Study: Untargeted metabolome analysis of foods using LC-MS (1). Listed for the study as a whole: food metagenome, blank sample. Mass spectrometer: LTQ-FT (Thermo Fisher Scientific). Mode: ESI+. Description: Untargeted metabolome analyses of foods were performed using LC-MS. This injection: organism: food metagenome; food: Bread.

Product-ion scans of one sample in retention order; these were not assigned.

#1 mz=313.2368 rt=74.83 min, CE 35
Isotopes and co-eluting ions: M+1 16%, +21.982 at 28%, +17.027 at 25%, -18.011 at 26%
  Peak m/z    rel_int
=====================
  277.2313         22
  295.2388        100

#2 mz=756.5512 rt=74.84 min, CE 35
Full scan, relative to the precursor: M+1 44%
  Peak m/z    rel_int
=====================
  476.6908         38
  494.5167         29
  538.0029        100
  561.1724         85
  566.8837         66
  581.8548         15
  597.5505         41
  614.8731         10
  681.7264         50
  683.8492         30
  724.4652         11
  738.2197         28
  738.8574         26
  739.5363         90

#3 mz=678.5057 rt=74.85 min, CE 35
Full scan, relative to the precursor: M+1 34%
  Peak m/z    rel_int
=====================
  294.7043         19
  368.0003         24
  422.5050         25
  440.3446         30
  450.2834         60
  463.8521         18
  472.4153         22
  516.4810         30
  528.1529         16
  545.4554         18
  570.2798         33
  572.3163         31
  579.3313         19
  588.1274         36
  622.6503         18
  623.4574         46
  632.3124         39
  642.6766         16
  652.3381         33
  654.9344         18
  660.1064        100
  661.3668         20

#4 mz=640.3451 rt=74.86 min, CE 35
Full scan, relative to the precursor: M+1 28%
  Peak m/z    rel_int
=====================
  219.9902         17
  267.9720          7
  286.0823         20
  304.0895         19
  337.3544         10
  556.1940         59
  586.2268          8
  604.1927         36
  621.7011          8
  622.3389        100

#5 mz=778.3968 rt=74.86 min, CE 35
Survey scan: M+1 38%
  Peak m/z    rel_int
=====================
  514.4121         20
  532.2774        100
  562.1709         26
  580.2349          9
  598.2279          5
  616.4150          4
  724.3430         11
  742.2989         56
  760.2068         94

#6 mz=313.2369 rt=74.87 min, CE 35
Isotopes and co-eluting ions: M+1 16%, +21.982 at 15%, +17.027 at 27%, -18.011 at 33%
  Peak m/z    rel_int
=====================
  277.1771         26
  295.1652        100

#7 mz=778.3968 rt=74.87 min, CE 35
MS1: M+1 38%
  Peak m/z    rel_int
=====================
  392.7958          3
  449.2359          4
  454.1378          4
  455.1750          5
  514.2988          3
  515.3309         14
  532.3318         88
  533.2773         89
  562.4854         20
  563.4259         24
  581.4080         12
  598.3372          4
  599.2902          6
  617.2641         10
  724.5177          7
  725.5232         14
  742.2708         42
  743.2592         67
  760.3553         26
  761.3614        100

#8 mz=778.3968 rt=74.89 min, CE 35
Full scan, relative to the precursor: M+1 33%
  Peak m/z    rel_int
=====================
  454.1512          3
  455.3525          6
  514.2897          6
  515.4005         14
  532.2945         52
  533.4088        100
  562.3004         13
  563.2608         29
  580.3837          4
  598.5225          6
  599.4682          6
  617.1594          4
  707.5911          3
  719.3700          6
  721.9477          4
  725.3057         14
  742.2751         14
  743.2306         53
  760.3260         46
  761.3342         91

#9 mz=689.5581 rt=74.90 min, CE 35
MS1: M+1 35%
  Peak m/z    rel_int
=====================
  337.0190         11
  337.6772          5
  339.0199          4
  351.2085         12
  420.2897         16
  474.2077         11
  481.3202          4
  488.5604          4
  531.7511         11
  549.5905          7
  550.4080         12
  561.0617          3
  599.7971         32
  621.6555         21
  630.4663          6
  647.5783         13
  649.7040          8
  656.1264          5
  660.1609         11
  672.7167         56
  673.5685        100
  678.3970         23

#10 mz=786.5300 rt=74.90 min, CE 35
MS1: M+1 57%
  Peak m/z    rel_int
=====================
  601.5638        100
  718.4412          5
  768.2667          3

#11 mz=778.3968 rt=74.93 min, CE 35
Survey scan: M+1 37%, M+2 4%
  Peak m/z    rel_int
=====================
  392.2696          4
  454.3623          3
  455.4310          4
  514.4518          9
  515.4422         16
  532.2969         72
  533.3015         93
  544.4658          4
  562.3647         14
  563.3236         23
  581.5430          5
  597.9854          4
  617.3660          6
  719.5164          4
  725.2635         11
  742.3305         21
  743.2741         61
  760.3770         50
  761.4130        100

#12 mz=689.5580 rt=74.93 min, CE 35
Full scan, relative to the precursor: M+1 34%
  Peak m/z    rel_int
=====================
  235.2306          5
  281.1851         14
  442.2424          4
  445.5055          7
  516.5159          7
  521.2181         10
  523.5546          9
  529.5348          6
  549.1282          5
  550.2897         14
  558.4921         14
  603.8527          4
  613.1503         11
  614.5625         17
  659.1116         11
  663.2267          7
  663.8913          7
  666.9232         19
  672.4929         14
  673.4918        100
  677.6660         14
  678.3477          6

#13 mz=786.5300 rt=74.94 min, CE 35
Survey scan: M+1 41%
  Peak m/z    rel_int
=====================
  600.9595         16
  601.6782        100
  643.4278          3
  739.9265          3
  768.7846          5

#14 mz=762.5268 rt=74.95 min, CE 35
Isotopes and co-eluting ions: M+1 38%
  Peak m/z    rel_int
=====================
  429.2648          3
  450.2075          4
  489.7039          6
  577.5530        100

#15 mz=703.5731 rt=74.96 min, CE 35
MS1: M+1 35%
  Peak m/z    rel_int
=====================
  365.3958          3
  626.4579          4
  685.4548        100
  686.5571          6

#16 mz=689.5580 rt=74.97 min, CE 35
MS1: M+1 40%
  Peak m/z    rel_int
=====================
  210.1698         34
  380.2504         14
  402.0556          7
  424.8141         20
  443.6546         27
  516.1912         26
  621.1295         29
  647.8732         55
  672.6065         14
  673.5871        100
  678.2831         82

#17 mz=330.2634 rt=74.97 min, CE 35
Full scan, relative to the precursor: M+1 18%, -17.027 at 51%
  Peak m/z    rel_int
=====================
  295.1404        100
  312.2974         10

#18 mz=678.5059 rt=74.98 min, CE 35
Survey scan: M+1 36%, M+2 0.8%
  Peak m/z    rel_int
=====================
  188.2191         30
  239.1670         14
  254.1780         13
  322.9302         10
  371.3328         29
  451.1778          6
  469.4750        100
  480.4299         31
  482.1933         13
  496.4286         22
  506.7067         25
  562.2805         35
  563.9698         66
  590.3675         21
  619.4504          6
  620.7591          9
  636.9116         20
  640.3990         50
  645.1808         27
  662.3995         42
  664.9805         39
  671.3046         18

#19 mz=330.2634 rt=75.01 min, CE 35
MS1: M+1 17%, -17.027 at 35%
  Peak m/z    rel_int
=====================
  295.0699        100
  312.3502          6

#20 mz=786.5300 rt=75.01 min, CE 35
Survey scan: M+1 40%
  Peak m/z    rel_int
=====================
  409.9269          3
  448.4505          5
  601.0407         10
  601.6642        100
  608.3375          4
  713.5589          4
  754.9957          4

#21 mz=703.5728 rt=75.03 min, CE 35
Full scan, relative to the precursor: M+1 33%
  Peak m/z    rel_int
=====================
  329.0743          5
  335.2637          4
  489.1803          5
  563.5159          4
  622.6904          6
  628.5952         20
  646.5122         11
  686.5457        100
  687.5974         40

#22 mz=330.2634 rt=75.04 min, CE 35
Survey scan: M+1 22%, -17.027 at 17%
  Peak m/z    rel_int
=====================
  295.1065        100

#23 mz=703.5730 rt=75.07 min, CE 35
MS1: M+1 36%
  Peak m/z    rel_int
=====================
  535.3004          5
  545.2245          4
  628.4577          9
  686.4905        100
  687.5324         16
  688.4807          5

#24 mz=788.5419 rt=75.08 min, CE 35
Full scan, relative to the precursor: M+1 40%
  Peak m/z    rel_int
=====================
  519.2878          4
  603.7202         76
  604.5996        100
  627.7208          6
  692.8334          6
  771.6176          4

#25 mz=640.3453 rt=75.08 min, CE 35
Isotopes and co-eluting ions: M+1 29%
  Peak m/z    rel_int
=====================
  221.2531          7
  267.9533          6
  286.1054          9
  287.0314         11
  303.9433         32
  305.0824          4
  337.3031          6
  338.3897         10
  557.1625         57
  569.4094          3
  587.2470          5
  595.2181          8
  605.2844         40
  610.5815          3
  623.2845        100

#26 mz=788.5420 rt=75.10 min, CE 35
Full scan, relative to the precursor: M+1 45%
  Peak m/z    rel_int
=====================
  519.3978          3
  603.5873         41
  604.6403        100
  781.2387          3

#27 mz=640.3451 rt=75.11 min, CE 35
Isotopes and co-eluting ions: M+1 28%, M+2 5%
  Peak m/z    rel_int
=====================
  220.1447         16
  286.0452         10
  287.1109          7
  304.1242         13
  305.1931          7
  337.3803          3
  338.3256          8
  557.1302         47
  587.3344          5
  605.2455         37
  623.1429        100

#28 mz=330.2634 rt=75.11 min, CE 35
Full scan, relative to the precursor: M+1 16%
  Peak m/z    rel_int
=====================
  296.0874        100

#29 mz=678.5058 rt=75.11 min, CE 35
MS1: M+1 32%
  Peak m/z    rel_int
=====================
  259.0995         23
  350.4108         61
  351.3536          8
  367.3705         65
  368.2967         12
  386.3463         29
  479.4694         31
  496.5754         47
  497.2439         16
  516.5532         15
  524.5848         18
  538.6929         23
  539.5371         13
  551.0369         22
  559.2618         47
  596.7673         68
  603.4042         11
  618.4629         19
  662.3387        100
  663.1273         12
  671.9404         17

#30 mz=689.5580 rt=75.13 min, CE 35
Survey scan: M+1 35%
  Peak m/z    rel_int
=====================
  529.3453          7
  612.2861          5
  619.5524          3
  671.4350        100

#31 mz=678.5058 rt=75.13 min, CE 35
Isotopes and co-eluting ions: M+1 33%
  Peak m/z    rel_int
=====================
  304.9634         11
  333.2394         13
  338.6868         23
  349.2993         13
  367.1794         79
  411.3613         12
  440.1277         49
  450.4871         58
  468.4011         11
  469.2902         22
  478.4342         42
  496.6856         62
  549.5157         29
  550.6193         15
  571.3905         33
  575.2964         11
  592.8673         21
  611.5131         14
  628.4098         56
  643.5690         47
  647.9164         23
  660.9947        100

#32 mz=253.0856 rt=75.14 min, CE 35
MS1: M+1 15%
  Peak m/z    rel_int
=====================
  127.0245          4
  128.9373         17
  130.1429          5
  147.0722          5
  151.0454        100
  151.9393          7
  153.0911          5
  154.9547          4
  169.1626          8
  179.1800          4
  185.1658          3
  196.9566          5
  210.1375          6
  211.1688         10
  217.0980          8
  225.2178         13
  235.0541         41
  238.0661         22

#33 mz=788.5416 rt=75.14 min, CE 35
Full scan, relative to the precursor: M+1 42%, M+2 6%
  Peak m/z    rel_int
=====================
  602.7973          4
  603.5605         17
  604.5931        100
  720.9390          4

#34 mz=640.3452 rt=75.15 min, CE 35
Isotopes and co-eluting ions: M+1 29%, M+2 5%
  Peak m/z    rel_int
=====================
  220.1455         16
  221.1191          6
  268.0608          3
  269.2097          5
  285.9817         15
  286.9955          9
  304.0557         19
  304.9200          6
  337.3761          7
  338.2166          6
  556.2518         12
  557.2785         63
  587.1958          7
  604.0761         10
  605.1860         48
  622.2192         29
  623.2352        100

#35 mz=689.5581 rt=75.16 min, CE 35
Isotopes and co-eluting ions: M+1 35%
  Peak m/z    rel_int
=====================
  546.5391          4
  581.0258          3
  608.6545          5
  670.5840          7
  671.4447        100
  672.5359          4

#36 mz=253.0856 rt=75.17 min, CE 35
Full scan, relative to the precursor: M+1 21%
  Peak m/z    rel_int
=====================
  128.8398          8
  150.9588        100
  151.9880          5
  171.1726          4
  193.0411          3
  199.0719          4
  207.1907         10
  211.2241          7
  217.2324          9
  224.9761         12
  235.0481         49
  238.0877         31
  244.2138          4

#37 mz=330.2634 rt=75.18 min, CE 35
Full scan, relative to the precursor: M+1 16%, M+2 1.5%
  Peak m/z    rel_int
=====================
  296.0937        100
  312.3502          3
  313.3559          8

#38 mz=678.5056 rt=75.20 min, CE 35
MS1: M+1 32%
  Peak m/z    rel_int
=====================
  303.3596         22
  338.3206         22
  437.4257         10
  441.4742         12
  450.7455        100
  459.3198         26
  468.3152         22
  484.3825         22
  491.3443         19
  495.5144         30
  496.3438         25
  516.0800         50
  591.5209         11
  593.9749         64
  618.6793         63
  621.6580         59
  639.5403         23
  641.5286         18
  642.3553         39
  659.9780         84
  660.7256         36
  661.7264         29

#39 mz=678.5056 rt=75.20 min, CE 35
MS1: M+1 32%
  Peak m/z    rel_int
=====================
  253.0735         18
  349.2560         10
  367.1091        100
  422.3152         73
  450.3030         52
  457.1704         10
  463.2189          7
  468.5281         35
  480.4343         14
  497.8980         30
  516.2517         16
  562.0401         14
  606.0879         10
  607.6121         13
  643.4214         20
  644.5129         37
  650.0419         17
  656.6685         18
  658.1145          8
  660.8652         69
  661.5226         38
  671.0368         10

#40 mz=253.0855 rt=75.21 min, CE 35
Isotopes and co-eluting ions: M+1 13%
  Peak m/z    rel_int
=====================
  103.9725          3
  129.0843         16
  150.9394        100
  151.9014         12
  155.1181          4
  165.1540          3
  166.9643          6
  175.1896          5
  178.9950          5
  183.0385          4
  194.2504          4
  196.9355          7
  207.1814         12
  210.8881          4
  217.2127         17
  225.0284          9
  226.0689          7
  230.2607          6
  235.1685         50
  237.9557         25
  238.9853          5

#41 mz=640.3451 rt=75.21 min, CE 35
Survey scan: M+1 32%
  Peak m/z    rel_int
=====================
  220.0561         15
  268.0632          7
  286.0728         23
  304.0941         26
  337.3351         10
  556.2857         49
  586.1624          8
  604.2130         27
  622.2570        100

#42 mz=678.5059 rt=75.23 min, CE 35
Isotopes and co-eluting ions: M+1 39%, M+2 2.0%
  Peak m/z    rel_int
=====================
  286.2543          9
  347.3395         14
  351.2615          5
  364.3899         12
  371.2629         18
  449.2068         15
  450.5047          9
  466.9348          5
  468.4601         51
  478.4219         38
  495.4473         15
  499.4542         12
  516.0999         18
  546.4039         16
  552.1802          8
  558.4447         10
  579.5305          8
  586.5215         10
  588.3813         11
  617.1485          4
  642.7698          6
  660.4890        100

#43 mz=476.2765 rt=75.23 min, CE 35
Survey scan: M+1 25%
  Peak m/z    rel_int
=====================
  261.2654          4
  335.2886         53
  415.2707          9
  458.1924        100

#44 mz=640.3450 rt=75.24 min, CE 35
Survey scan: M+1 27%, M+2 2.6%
  Peak m/z    rel_int
=====================
  220.0511         14
  268.1534          8
  286.0048         28
  304.0973         22
  337.2320         14
  478.4595          4
  556.1684         55
  586.2258         11
  604.2292         41
  622.2761        100

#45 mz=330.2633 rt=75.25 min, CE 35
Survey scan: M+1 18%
  Peak m/z    rel_int
=====================
  278.2122          4
  296.0817        100

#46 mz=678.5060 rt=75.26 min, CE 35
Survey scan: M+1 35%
  Peak m/z    rel_int
=====================
  365.3224         21
  366.3359        100
  422.2917         27
  440.4210         13
  450.4789         36
  468.2840         16
  478.2621         65
  496.4018         52
  498.2253         16
  514.9751         28
  516.1166         99
  537.3726         42
  547.1525         87
  625.4808         40
  658.9830         27
  660.1041         40

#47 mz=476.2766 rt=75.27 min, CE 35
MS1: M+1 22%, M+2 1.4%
  Peak m/z    rel_int
=====================
  335.2844         51
  415.2681         11
  458.1898        100

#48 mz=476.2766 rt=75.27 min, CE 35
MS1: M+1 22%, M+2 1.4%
  Peak m/z    rel_int
=====================
  262.2696          3
  335.3184         13
  336.3588         51
  416.1719          9
  458.4523         23
  459.2026        100

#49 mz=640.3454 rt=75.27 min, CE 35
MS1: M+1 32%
  Peak m/z    rel_int
=====================
  220.0846         22
  268.1668          6
  286.0392         35
  304.1016         30
  337.2933         12
  478.0531          3
  490.1155          4
  556.2375         56
  586.2599         11
  604.2747         44
  622.2413        100

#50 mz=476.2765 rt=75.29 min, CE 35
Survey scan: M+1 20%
  Peak m/z    rel_int
=====================
  261.2895          5
  335.3544         49
  415.2240          9
  458.2163        100

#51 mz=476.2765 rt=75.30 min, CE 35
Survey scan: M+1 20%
  Peak m/z    rel_int
=====================
  335.3007         51
  336.2998         56
  415.2054          7
  416.2190          9
  458.2024         68
  459.2113        100

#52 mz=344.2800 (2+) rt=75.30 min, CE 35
  Peak m/z    rel_int
=====================
  184.0729         10
  264.4583          6
  265.4044          8
  277.1554         13
  295.1397        100
  325.4159         20
  326.2709         54
  503.5150          4

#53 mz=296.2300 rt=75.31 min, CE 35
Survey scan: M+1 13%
  Peak m/z    rel_int
=====================
  278.2137        100

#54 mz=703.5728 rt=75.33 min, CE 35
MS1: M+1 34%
  Peak m/z    rel_int
=====================
  296.2256          8
  462.3286          3
  494.1693          4
  520.5245         17
  563.9174          7
  626.2667         14
  626.8879          7
  685.5352        100
  686.6342         25

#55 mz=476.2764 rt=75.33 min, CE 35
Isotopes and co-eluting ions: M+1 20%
  Peak m/z    rel_int
=====================
  261.2495          4
  335.3230         35
  336.3434         42
  415.1857          6
  416.3103          9
  458.1904         52
  459.2190        100

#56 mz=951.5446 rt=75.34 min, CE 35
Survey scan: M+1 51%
  Peak m/z    rel_int
=====================
  269.2409         10
  304.2891          4
  335.1750         15
  458.2588         24
  476.3202        100
  669.5266          5
  789.5543         10
  849.1291         19
  853.3531          8
  905.0565         12
  930.1799          8
  932.5147          7

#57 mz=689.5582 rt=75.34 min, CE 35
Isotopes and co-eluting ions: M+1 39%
  Peak m/z    rel_int
=====================
  347.1857          8
  377.3408         14
  435.4249          7
  454.1455         25
  465.5697          5
  470.5311          9
  486.3430         10
  529.6044         15
  531.5723          5
  532.9904          4
  543.4937         10
  545.5270         18
  550.7326         16
  577.4473          6
  603.6246          8
  610.4714         38
  613.6249          4
  642.3954         10
  661.5181          3
  672.5073        100
  673.3596         62
  674.1583          4

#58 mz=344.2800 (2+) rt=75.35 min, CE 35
  Peak m/z    rel_int
=====================
  173.4204          3
  184.1449         13
  226.8666          7
  257.3214          3
  264.7579          5
  277.3967          3
  285.0253          8
  295.1329        100
  308.4720          4
  312.8804          5
  323.1243          4
  326.2650         64
  326.8954          4
  433.1630          3

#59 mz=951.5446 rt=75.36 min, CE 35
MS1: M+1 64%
  Peak m/z    rel_int
=====================
  335.2585          9
  353.1700          4
  458.0892          7
  476.2184        100
  587.4890          4
  609.4910          6
  620.2711          5
  718.9013          7
  915.5757         19
  933.1570          4

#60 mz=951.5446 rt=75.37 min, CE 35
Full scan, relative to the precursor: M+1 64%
  Peak m/z    rel_int
=====================
  458.2260          6
  459.1133          7
  476.1956        100
  477.2492         85
  627.8515          5
  745.4873          4
  790.6407         28
  921.4916         26
